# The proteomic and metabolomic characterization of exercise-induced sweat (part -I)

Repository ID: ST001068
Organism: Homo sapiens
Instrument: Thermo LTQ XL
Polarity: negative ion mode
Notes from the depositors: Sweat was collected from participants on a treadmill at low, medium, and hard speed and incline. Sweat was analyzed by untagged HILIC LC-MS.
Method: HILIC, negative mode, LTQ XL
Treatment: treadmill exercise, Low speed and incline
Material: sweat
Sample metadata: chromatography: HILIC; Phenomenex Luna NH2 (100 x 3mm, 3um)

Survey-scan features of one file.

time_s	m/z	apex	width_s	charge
780	129.056	2.7e4	4	-
782	135.030	3.7e4	18	-
782	186.800	2.7e4	3	-
782	140.987	2.3e4	4	-
786	104.036	4.6e4	2	-
787	129.056	2.9e4	4	-
787	186.792	2.6e4	2	-
789	128.960	1.9e4	2	-
794	128.960	2.6e4	5	-
798	129.056	2.8e4	5	-
798	128.960	3.1e4	2	-
800	104.036	3.4e4	3	-
801	121.030	3.4e4	9	-
802	186.807	3.0e4	1	-
803	129.056	2.5e4	2	-
805	104.036	4.2e4	6	-
805	186.803	2.4e4	2	-
805	135.030	4.0e4	28	-
810	128.960	2.5e4	2	-
812	186.789	2.6e4	2	-
813	121.030	2.9e4	2	-
816	128.960	2.1e4	3	-
817	186.797	2.5e4	2	-
817	140.987	2.5e4	3	-
818	121.030	2.7e4	2	-
819	128.960	2.5e4	5	-
820	135.030	3.0e4	3	-
820	121.030	2.3e4	2	-
822	129.056	2.8e4	5	-
824	104.036	3.8e4	14	-
826	186.812	3.1e4	2	-
827	121.030	2.7e4	6	-
828	129.056	3.5e4	5	-
830	128.960	2.9e4	6	-
832	135.030	3.6e4	9	-
832	186.802	2.5e4	3	-
834	104.036	3.4e4	4	-
837	257.069	2.0e4	2	-
837	121.030	2.3e4	2	-
840	257.070	3.5e4	7	-
842	128.960	2.6e4	6	-
843	135.030	3.7e4	13	-
843	104.036	3.8e4	6	-
843	128.036	2.8e4	2	-
846	128.960	2.9e4	2	-
846	121.030	2.9e4	12	-
847	186.813	2.7e4	2	-
851	128.036	2.2e4	2	-
851	186.803	3.6e4	2	-
852	247.041	2.0e4	1	-
852	104.036	3.2e4	3	-
857	257.071	3.4e4	4	-
858	129.056	3.3e4	28	-
858	135.030	4.2e4	15	-
858	186.822	2.2e4	2	-
858	104.035	2.8e4	4	-
861	257.070	3.0e4	2	-
862	121.030	2.8e4	2	-
864	135.030	4.3e4	1	-
864	104.036	3.4e4	2	-
866	129.056	3.7e4	3	-
867	135.030	3.9e4	2	-
869	129.056	3.6e4	3	-
869	186.795	3.0e4	1	-
871	100.961	7.0e4	102	-
871	128.036	2.2e4	2	-
872	104.036	2.2e4	1	-
872	257.070	3.6e4	6	-
873	129.056	2.8e4	2	-
875	128.960	3.1e4	7	-
875	257.070	3.8e4	9	-
877	129.056	3.1e4	2	-
878	135.030	3.9e4	17	-
879	129.056	2.6e4	1	-
880	186.813	3.0e4	1	-
881	129.056	3.2e4	5	-
884	128.960	3.5e4	3	-
887	128.960	4.1e4	1	-
889	257.070	3.3e4	6	-
889	247.041	2.0e4	2	-
892	129.056	3.2e4	6	-
894	128.960	3.7e4	1	-
894	257.069	3.7e4	5	-
894	135.031	3.5e4	1	-
896	186.798	3.1e4	3	-
899	128.960	2.7e4	3	-
900	129.056	3.4e4	3	-
902	115.041	2.0e4	2	-
903	135.030	3.3e4	4	-
905	186.809	2.9e4	2	-
906	186.806	2.8e4	2	-
906	129.056	3.5e4	6	-
906	193.054	2.2e4	1	-
907	135.030	2.8e4	2	-
907	257.070	3.9e4	11	-
909	128.960	4.0e4	9	-
909	135.030	3.3e4	1	-
910	186.806	2.8e4	2	-
914	186.806	2.7e4	2	-
918	193.054	3.4e4	3	-
919	129.056	3.9e4	11	-
920	257.070	3.8e4	5	-
920	135.030	2.9e4	3	-
922	186.797	2.7e4	2	-
923	128.960	3.3e4	4	-
924	121.030	2.5e4	3	-
925	128.960	3.8e4	1	-
925	186.801	3.4e4	2	-
926	129.056	3.1e4	1	-
926	257.069	3.2e4	6	-
929	247.042	2.7e4	2	-
934	129.056	3.4e4	2	-
934	121.030	3.0e4	4	-
935	186.815	3.2e4	1	-
936	128.960	4.1e4	7	-
937	135.031	3.9e4	6	-
937	129.056	2.7e4	2	-
941	186.811	3.0e4	1	-
941	129.056	3.5e4	6	-
942	257.069	3.3e4	4	-
943	186.789	2.3e4	2	-
944	135.030	2.6e4	2	-
949	135.030	3.6e4	1	-
950	257.069	3.0e4	5	-
950	128.960	3.9e4	5	-
951	135.031	3.5e4	2	-
952	186.809	3.3e4	2	-
954	257.070	3.7e4	5	-
957	128.960	3.8e4	1	-
958	129.056	3.4e4	2	-
959	257.070	3.5e4	2	-
960	135.030	3.1e4	1	-
961	257.072	3.4e4	2	-
961	186.811	2.8e4	3	-
963	257.070	4.1e4	5	-
965	121.030	2.9e4	3	-
965	129.056	3.0e4	4	-
969	186.808	3.0e4	2	-
970	128.960	3.7e4	21	-
970	257.070	3.1e4	3	-
973	186.808	3.0e4	3	-
978	257.069	3.1e4	3	-
978	135.030	2.9e4	2	-
980	129.056	2.5e4	5	-
981	257.070	2.7e4	3	-
982	186.836	2.5e4	2	-
983	128.035	2.0e4	2	-
985	257.069	4.1e4	2	-
985	186.817	2.7e4	3	-
987	129.056	3.2e4	4	-
988	128.035	3.0e4	2	-
988	135.030	3.1e4	2	-
989	186.811	3.1e4	1	-
990	128.960	4.0e4	10	-
992	129.056	3.7e4	7	-
994	135.031	3.2e4	2	-
995	144.993	2.1e4	1	-
996	100.961	4.5e4	28	-
997	121.030	2.9e4	1	-
1000	257.070	3.3e4	2	-
1000	128.960	5.1e4	2	-
1001	135.030	3.2e4	2	-
1002	186.810	3.3e4	2	-
1005	128.036	3.0e4	1	-
1006	135.030	2.9e4	2	-
1006	257.069	3.3e4	5	-
1008	186.818	2.8e4	2	-
1015	121.031	2.5e4	4	-
1016	129.057	2.9e4	3	-
1016	128.036	3.1e4	3	-
1017	186.793	2.9e4	2	-
1018	135.030	3.1e4	1	-
1020	257.069	3.4e4	7	-
1022	129.056	2.9e4	4	-
1022	186.800	3.7e4	3	-
1024	257.070	3.1e4	4	-
1025	100.961	3.9e4	9	-
1029	135.031	2.6e4	6	-
1029	100.961	4.6e4	4	-
1032	128.035	3.0e4	3	-
1034	129.056	2.5e4	2	-
1034	257.070	3.5e4	5	-
1038	129.057	2.6e4	3	-
1040	100.961	4.2e4	22	-
1041	128.036	2.3e4	2	-
1042	129.056	2.6e4	3	-
1046	257.069	3.2e4	3	-
1051	186.789	2.9e4	2	-
1054	257.070	4.2e4	5	-
1056	128.036	4.1e4	2	-
1059	186.815	3.3e4	3	-
1060	100.961	3.9e4	13	-
1061	128.960	4.8e4	57	-
1063	186.809	3.0e4	1	-
1066	186.796	2.7e4	2	-
1072	128.960	4.5e4	12	-
1072	186.801	3.1e4	3	-
1074	128.035	3.1e4	3	-
1075	100.961	3.6e4	4	-
1075	129.056	2.9e4	6	-
1077	257.070	3.0e4	2	-
1077	186.816	2.9e4	1	-
1080	186.817	2.8e4	1	-
1081	186.805	3.3e4	2	-
1082	186.816	2.7e4	2	-
1083	129.056	2.5e4	2	-
1085	100.961	4.2e4	43	-
1085	186.807	2.4e4	1	-
1085	257.069	3.6e4	2	-
1089	257.070	3.5e4	3	-
1092	186.797	2.8e4	2	-
1092	186.818	3.7e4	1	-
1098	257.070	4.0e4	6	-
1099	186.796	2.4e4	1	-
1100	128.036	2.9e4	4	-
1104	257.070	3.9e4	4	-
1106	128.036	3.4e4	2	-
1107	186.806	3.2e4	1	-
1107	129.056	2.6e4	4	-
1114	128.960	3.6e4	20	-
1116	186.809	3.0e4	2	-
1119	128.035	2.6e4	2	-
1119	186.809	3.2e4	2	-
1126	257.070	2.9e4	4	-
1127	135.030	2.5e4	2	-
1129	257.069	3.2e4	3	-
1130	128.036	3.4e4	8	-
1136	257.069	3.4e4	4	-
1136	100.961	3.6e4	1	-
1137	186.823	2.9e4	2	-
1140	186.795	3.1e4	3	-
1140	128.036	3.1e4	3	-
1144	100.961	4.9e4	8	-
1148	129.057	2.0e4	2	-
1150	186.821	2.6e4	1	-
1154	128.036	3.1e4	3	-
1155	186.783	2.0e4	2	-
1157	186.804	3.5e4	1	-
1158	257.070	3.8e4	10	-
1167	186.803	3.4e4	2	-
1170	193.054	2.7e4	2	-
1175	100.961	3.9e4	15	-
1176	121.030	2.9e4	1	-
1180	100.961	3.9e4	10	-
1181	128.035	3.3e4	2	-
1183	257.070	4.6e4	5	-
1184	186.812	2.8e4	1	-
1184	129.056	2.0e4	2	-
1187	186.801	3.3e4	2	-
1188	257.070	3.2e4	4	-
1189	100.961	3.7e4	1	-
1190	121.030	1.9e4	2	-
1191	193.054	2.1e4	2	-
1192	128.035	3.5e4	4	-
1192	186.807	2.8e4	5	-
1194	257.069	3.0e4	5	-
1196	257.072	3.6e4	2	-
1199	100.961	3.8e4	16	-
1203	257.070	4.1e4	7	-
1205	128.035	2.5e4	2	-
1206	186.811	3.0e4	3	-
1210	257.070	5.4e4	2	-
1212	186.796	2.8e4	3	-
1216	100.961	3.6e4	9	-
1217	186.807	3.3e4	1	-
1221	128.036	2.6e4	3	-
1223	186.806	3.1e4	3	-
1224	257.070	3.7e4	9	-
1226	186.819	2.5e4	2	-
1229	186.798	3.4e4	1	-
1236	100.961	4.2e4	27	-
1236	128.960	4.3e4	18	-
1240	257.070	3.9e4	12	-
1244	186.809	2.9e4	3	-
1246	257.070	4.1e4	2	-
1247	128.036	2.0e4	2	-
1248	186.816	3.1e4	4	-
1249	128.960	3.9e4	4	-
1255	257.070	4.2e4	7	-
1263	257.070	3.5e4	7	-
1268	186.806	2.9e4	2	-
1269	100.961	3.9e4	27	-
1274	186.814	3.6e4	2	-
1279	257.070	4.0e4	7	-
1280	186.803	3.1e4	2	-
1281	100.961	3.2e4	5	-
1286	186.805	2.8e4	1	-
